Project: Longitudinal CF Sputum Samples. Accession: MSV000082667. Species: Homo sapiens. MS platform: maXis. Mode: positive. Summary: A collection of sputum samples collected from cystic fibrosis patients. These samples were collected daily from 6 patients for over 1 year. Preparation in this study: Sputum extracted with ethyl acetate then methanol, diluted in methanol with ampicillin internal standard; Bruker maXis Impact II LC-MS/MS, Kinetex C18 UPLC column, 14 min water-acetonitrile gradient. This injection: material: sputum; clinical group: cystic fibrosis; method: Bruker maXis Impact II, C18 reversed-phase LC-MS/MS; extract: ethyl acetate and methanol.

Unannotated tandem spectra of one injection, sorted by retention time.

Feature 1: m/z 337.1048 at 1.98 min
peak_mz = 337.1031; 320.1444; 297.0124; 290.0997; 274.1080; 221.1105; 175.1490; 163.1413; 163.0386; 146.9385
INTENSITY = 100; 22; 7; 7; 13; 9; 8; 9; 8; 8

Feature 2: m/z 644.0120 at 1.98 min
peak_mz = 644.0071; 641.0076; 528.9132; 515.8536; 510.8750; 454.0919; 416.7525; 398.8911; 226.9399; 202.0054
INTENSITY = 100; 15; 10; 9; 10; 14; 11; 9; 9; 9

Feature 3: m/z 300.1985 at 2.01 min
peak_mz = 300.1994; 216.1240; 193.1350; 184.0070; 148.0517; 148.0271; 137.0455; 123.1175; 120.0472; 102.0907
INTENSITY = 42; 32; 28; 100; 57; 20; 24; 33; 24; 20

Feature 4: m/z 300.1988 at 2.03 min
peak_mz = 300.1973; 202.1059; 193.1415; 185.0091; 184.0059; 148.0503; 136.0386; 123.1182; 120.0446; 102.0887
INTENSITY = 50; 11; 24; 11; 100; 31; 17; 9; 13; 19

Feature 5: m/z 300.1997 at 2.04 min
peak_mz = 300.1969; 256.1463; 186.0151; 184.0069; 174.0912; 159.0615; 148.0495; 136.0365; 120.0439; 93.0322
INTENSITY = 18; 9; 14; 100; 8; 8; 56; 24; 12; 11

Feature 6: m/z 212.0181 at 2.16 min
peak_mz = 203.9864; 203.9466; 201.9472; 189.0024; 185.9714; 173.8979; 156.0671; 156.0090; 155.8847; 109.0504
INTENSITY = 33; 12; 21; 24; 31; 10; 12; 100; 10; 10

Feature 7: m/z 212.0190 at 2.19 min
peak_mz = 202.9488; 201.0134; 198.0079; 188.9991; 167.0762; 157.9980; 157.1869; 157.0217; 156.0110; 92.0452
INTENSITY = 24; 22; 24; 21; 19; 17; 16; 36; 100; 33

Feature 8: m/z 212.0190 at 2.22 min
peak_mz = 201.9424; 201.0120; 189.0016; 185.9746; 181.0415; 162.0084; 157.0221; 156.0096; 143.9953; 92.0488
INTENSITY = 18; 37; 43; 23; 20; 19; 20; 100; 32; 14

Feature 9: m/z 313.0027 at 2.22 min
peak_mz = 311.0020; 305.0159; 303.9959; 289.8878; 231.1382; 198.9996; 184.0087; 183.9666; 156.0137; 108.0414
INTENSITY = 18; 32; 24; 27; 18; 23; 58; 20; 100; 35

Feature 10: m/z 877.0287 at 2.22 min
peak_mz = 593.0148; 591.0184; 447.9975; 446.9980; 325.0153; 310.0012; 309.0000; 308.0045; 307.0029; 285.0182
INTENSITY = 3; 6; 3; 5; 7; 3; 32; 13; 100; 5

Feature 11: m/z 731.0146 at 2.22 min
peak_mz = 626.9880; 624.9860; 448.0029; 446.9967; 446.0014; 376.9973; 358.9902; 287.0206; 285.0207; 156.0130
INTENSITY = 30; 41; 23; 34; 38; 30; 23; 32; 100; 38

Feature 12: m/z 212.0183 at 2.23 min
peak_mz = 201.9506; 190.0064; 189.0033; 185.9731; 180.0023; 157.0229; 156.0101; 152.9318; 108.0415; 92.0463
INTENSITY = 36; 20; 45; 18; 16; 23; 100; 21; 21; 40

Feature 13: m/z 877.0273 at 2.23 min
peak_mz = 593.0095; 592.0200; 591.0224; 327.0114; 325.0006; 310.0040; 309.0005; 308.0057; 307.0024; 306.9298
INTENSITY = 6; 4; 7; 5; 3; 3; 34; 15; 100; 3

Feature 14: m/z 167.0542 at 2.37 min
peak_mz = 167.0533; 162.0077; 151.0247; 149.1151; 149.0432; 149.0217; 143.9951; 125.9841; 115.9998; 84.9613
INTENSITY = 100; 34; 26; 23; 42; 14; 21; 13; 17; 30

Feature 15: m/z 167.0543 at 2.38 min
peak_mz = 167.0543; 162.0223; 157.0259; 152.0213; 151.0190; 149.1161; 149.0651; 149.0440; 137.9635; 102.9648
INTENSITY = 100; 9; 11; 11; 16; 12; 11; 14; 11; 10

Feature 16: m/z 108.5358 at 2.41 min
peak_mz = 98.5122; 96.0082; 87.0018; 86.0052
INTENSITY = 100; 12; 8; 12

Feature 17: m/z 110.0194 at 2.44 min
peak_mz = 105.0119; 99.0126; 96.0075; 92.0369; 87.0032
INTENSITY = 14; 16; 100; 11; 61

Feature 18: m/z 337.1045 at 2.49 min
peak_mz = 337.1042; 308.9024; 286.6978; 283.0350; 276.1490; 240.9775; 238.8402; 214.9875; 171.1026; 136.0732
INTENSITY = 100; 7; 6; 9; 9; 7; 8; 7; 6; 6

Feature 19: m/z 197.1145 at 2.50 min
peak_mz = 197.1140; 194.0074; 189.1651; 177.0369; 172.9511; 170.9609; 162.0196; 144.9832; 139.1149; 127.0365
INTENSITY = 100; 10; 15; 10; 16; 11; 10; 9; 10; 13

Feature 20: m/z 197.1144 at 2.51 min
peak_mz = 197.1158; 191.0131; 188.9754; 180.9651; 175.1111; 174.9815; 172.9759; 168.0218; 136.9208; 113.0590
INTENSITY = 100; 10; 7; 5; 7; 7; 9; 11; 6; 9

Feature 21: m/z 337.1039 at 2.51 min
peak_mz = 337.1052; 335.2988; 334.9399; 323.9284; 310.8977; 310.0612; 282.9078; 248.9539; 210.9723; 192.9100
INTENSITY = 100; 8; 6; 7; 12; 8; 6; 6; 6; 7

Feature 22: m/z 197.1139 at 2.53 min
peak_mz = 197.1136; 174.9765; 167.0174; 137.0284; 136.0428; 115.9536; 112.0734
INTENSITY = 100; 6; 7; 10; 6; 6; 5

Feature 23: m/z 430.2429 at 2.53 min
peak_mz = 430.2453; 410.4972; 242.1324; 217.1331; 217.1140; 216.1212; 176.0890; 159.0649; 123.1146; 115.0358
INTENSITY = 100; 5; 8; 6; 4; 68; 5; 7; 19; 8

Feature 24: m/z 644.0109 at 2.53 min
peak_mz = 644.0136; 624.8707; 552.8593; 490.9713; 469.4149; 438.7729; 288.9361; 273.1020; 232.9267; 201.0024
INTENSITY = 100; 7; 9; 11; 7; 8; 7; 8; 9; 7

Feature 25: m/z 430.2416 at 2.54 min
peak_mz = 430.2394; 242.1414; 228.0178; 217.1298; 217.0751; 216.1196; 165.0855; 160.0779; 159.0651; 123.1167
INTENSITY = 100; 25; 13; 12; 16; 100; 15; 15; 24; 12

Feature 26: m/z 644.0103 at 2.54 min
peak_mz = 644.0109; 641.4855; 561.9775; 538.0416; 510.9150; 473.3871; 458.9036; 440.8415; 378.9312; 339.8956
INTENSITY = 100; 9; 8; 11; 13; 12; 8; 9; 13; 9

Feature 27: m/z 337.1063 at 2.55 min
peak_mz = 337.1052; 312.1468; 308.0215; 307.3467; 294.9240; 294.0811; 275.0875; 274.8858; 271.9417; 224.0580
INTENSITY = 100; 8; 7; 8; 7; 7; 7; 10; 7; 7

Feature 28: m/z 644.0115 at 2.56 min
peak_mz = 644.0082; 597.8097; 516.9420; 495.9766; 494.8741; 458.3555; 446.8280; 395.0900; 373.9474; 363.8515
INTENSITY = 100; 8; 7; 8; 8; 9; 11; 9; 11; 9

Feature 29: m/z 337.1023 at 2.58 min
peak_mz = 337.1052; 326.9053; 314.1475; 292.9002; 278.9943; 242.9917; 214.9230; 178.9972; 146.9733; 135.0018
INTENSITY = 100; 8; 6; 9; 6; 9; 6; 8; 7; 6

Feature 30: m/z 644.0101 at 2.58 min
peak_mz = 644.0087; 603.4499; 471.3090; 435.4672; 424.4444; 391.7941; 352.8641; 304.7600; 218.9529; 171.1001
INTENSITY = 100; 11; 9; 16; 13; 12; 14; 9; 10; 8
